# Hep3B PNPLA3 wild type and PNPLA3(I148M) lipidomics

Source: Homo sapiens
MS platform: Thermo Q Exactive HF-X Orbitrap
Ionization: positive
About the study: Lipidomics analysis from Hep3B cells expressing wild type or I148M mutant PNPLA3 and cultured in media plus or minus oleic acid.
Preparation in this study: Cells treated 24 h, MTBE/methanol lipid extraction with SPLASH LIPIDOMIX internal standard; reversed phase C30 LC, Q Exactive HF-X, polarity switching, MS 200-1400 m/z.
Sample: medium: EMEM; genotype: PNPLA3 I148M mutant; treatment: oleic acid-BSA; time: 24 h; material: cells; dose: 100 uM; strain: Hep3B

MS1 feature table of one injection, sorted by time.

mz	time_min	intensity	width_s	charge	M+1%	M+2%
1162.819	16.22	7.5e6	6	1	71	29
1179.846	16.22	1.7e6	5	1	66	26
1184.800	16.22	1.1e6	6	1	79	31
743.638	16.22	1.1e6	11	1	22	-
695.558	16.22	9.8e5	6	1	51	-
742.634	16.23	1.3e6	6	-	-	-
747.594	16.23	9.9e5	4	-	-	-
794.642	16.23	7.2e5	25	-	-	-
648.628	16.24	1.5e6	6	1	50	-
1028.917	16.24	9.4e5	33	-	-	-
669.543	16.24	9.2e5	6	1	46	-
725.609	16.24	7.5e5	23	-	-	-
664.587	16.24	7.3e5	5	-	-	-
670.608	16.24	6.5e5	5	1	67	-
592.603	16.24	5.3e5	5	-	-	-
798.630	16.26	1.8e6	12	-	-	-
739.573	16.26	7.8e5	27	-	-	-
838.681	16.28	5.4e5	12	-	-	-
813.597	16.29	1.0e6	10	-	-	-
799.633	16.31	5.5e5	11	-	-	-
792.671	16.32	4.9e6	12	1	61	19
797.626	16.32	3.5e6	11	-	-	-
766.656	16.32	1.7e6	9	1	56	-
819.685	16.32	1.6e6	11	1	70	-
608.598	16.32	1.3e6	9	1	52	-
493.389	16.32	8.4e5	13	1	30	-
980.278	16.34	6.9e6	5	1	98	86
1027.913	16.34	1.3e6	28	-	-	-
590.587	16.34	1.3e6	10	1	46	-
771.611	16.34	1.3e6	9	-	-	-
1005.856	16.34	1.2e6	43	-	-	-
630.579	16.34	1.1e6	9	1	44	-
857.684	16.34	8.2e5	11	1	44	-
868.678	16.35	1.3e6	37	1	58	-
730.660	16.35	1.1e6	26	1	32	-
990.745	16.35	1.1e6	7	1	73	19
508.545	16.35	1.0e6	5	1	32	-
1007.289	16.35	8.9e5	6	1	93	86
721.575	16.38	9.4e5	6	1	52	-
707.491	16.38	7.1e5	26	-	-	-
760.693	16.38	7.0e5	12	-	-	-
572.577	16.38	5.8e5	7	-	-	-
716.619	16.40	1.2e6	10	-	-	-
939.849	16.41	3.4e6	8	1	72	30
956.875	16.41	7.3e5	9	1	63	-
622.613	16.41	6.1e5	8	1	47	-
662.520	16.43	1.6e6	5	-	-	-
852.644	16.43	1.1e6	6	1	48	27
1294.112	16.44	6.7e6	7	1	85	37
313.274	16.44	3.1e6	9	1	20	-
985.881	16.44	2.3e6	133	-	-	-
1177.830	16.44	9.1e5	6	1	70	-
919.879	16.44	7.2e5	7	1	53	-
868.724	16.44	6.7e5	5	1	43	-
214.385	16.44	5.8e5	15	-	-	-
1310.087	16.44	5.4e5	8	-	-	-
1158.785	16.46	6.0e6	5	1	73	26
632.634	16.46	3.2e6	5	1	51	10
1118.792	16.46	3.1e6	5	1	66	37
1289.157	16.46	1.3e6	7	1	97	47
650.643	16.46	1.0e6	5	1	30	-
974.750	16.46	9.0e5	5	-	-	-
1000.765	16.46	6.3e5	5	1	46	-
1315.172	16.47	3.7e6	4	1	85	46
649.576	16.47	3.0e6	5	1	36	9
832.621	16.47	1.7e6	5	1	60	-
841.715	16.49	1.5e6	14	1	70	-
693.614	16.49	1.3e6	7	1	39	-
1336.102	16.49	1.3e6	5	1	84	48
648.628	16.49	1.3e6	6	-	-	-
1000.902	16.49	7.6e5	50	-	-	-
703.654	16.49	6.4e5	73	-	-	-
722.629	16.49	5.7e5	5	-	-	-
630.618	16.50	9.2e5	5	-	-	-
798.682	16.52	2.7e6	6	1	53	11
579.535	16.52	1.8e6	4	1	47	-
780.671	16.52	8.7e5	5	1	48	-
820.660	16.52	6.1e5	7	-	-	-
634.613	16.53	4.0e6	5	1	46	-
619.527	16.53	3.9e6	5	1	36	9
614.572	16.53	3.5e6	5	1	46	8
616.603	16.53	3.4e6	5	1	48	15
656.595	16.53	1.4e6	5	-	-	-
684.612	16.53	1.3e6	87	-	-	-
635.501	16.53	1.0e6	5	1	38	-
965.864	16.53	8.2e5	9	1	64	-
1216.065	16.53	6.5e5	4	1	69	-
341.305	16.55	6.3e6	5	1	24	-
605.550	16.55	5.8e6	5	1	48	11
1268.097	16.55	5.3e6	6	1	79	37
1242.081	16.55	2.6e6	4	1	87	39
790.687	16.55	2.6e6	17	1	30	-
636.628	16.55	1.0e6	5	-	-	-
1263.142	16.55	8.9e5	7	1	87	-
1284.070	16.55	6.6e5	5	1	67	36
623.561	16.55	5.4e5	4	-	-	-
661.517	16.56	4.9e6	6	1	48	14
352.246	16.56	8.6e5	128	-	-	-
826.631	16.61	9.8e5	7	-	-	-
732.590	16.61	8.8e5	8	1	61	-
